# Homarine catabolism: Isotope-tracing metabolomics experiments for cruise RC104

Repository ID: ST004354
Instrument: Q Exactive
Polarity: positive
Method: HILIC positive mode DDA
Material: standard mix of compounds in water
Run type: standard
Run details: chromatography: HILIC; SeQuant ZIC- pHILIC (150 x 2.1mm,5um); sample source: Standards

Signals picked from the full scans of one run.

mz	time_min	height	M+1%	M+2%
186.1853	21.92	8.4e3	-	-
150.0267	21.92	7.6e3	-	-
176.9801	21.92	7.3e3	-	-
215.9609	21.92	7.1e3	-	-
198.0094	21.95	2.1e4	-	-
163.0753	21.95	9.4e3	-	-
151.1311	21.95	6.5e3	-	-
99.9878	21.97	1.1e4	-	-
84.0814	21.97	7.3e3	-	-
108.0563	21.97	6.5e3	-	-
73.0784	21.99	9.4e3	-	-
346.9498	21.99	9.3e3	-	-
167.0128	21.99	6.7e3	-	-
125.1075	22.01	1.1e4	-	-
258.9288	22.01	8.8e3	-	-
289.9582	22.01	7.6e3	-	-
243.2067	22.01	7.4e3	-	-
140.0168	22.06	7.7e3	-	-
149.1173	22.06	7.6e3	-	-
111.1171	22.06	7.3e3	-	-
182.1653	22.06	6.5e3	-	-
324.2168	22.08	8.6e3	-	-
234.1852	22.08	8.5e3	-	-
254.9194	22.11	9.9e3	-	-
142.0046	22.11	9.8e3	-	-
152.1281	22.11	7.5e3	-	-
75.0942	22.11	7.2e3	-	-
140.0818	22.13	9.3e3	-	-
433.9332	22.13	9.1e3	-	-
215.9610	22.13	6.8e3	-	-
318.9876	22.13	6.8e3	-	-
184.1809	22.15	7.6e3	-	-
259.9628	22.18	1.8e4	-	-
303.9590	22.18	1.1e4	-	-
95.5460	22.18	8.1e3	-	-
176.9801	22.18	6.8e3	-	-
297.9480	22.20	8.1e3	-	-
334.9649	22.20	6.7e3	-	-
142.0052	22.22	1.5e4	-	-
174.1237	22.22	9.3e3	-	-
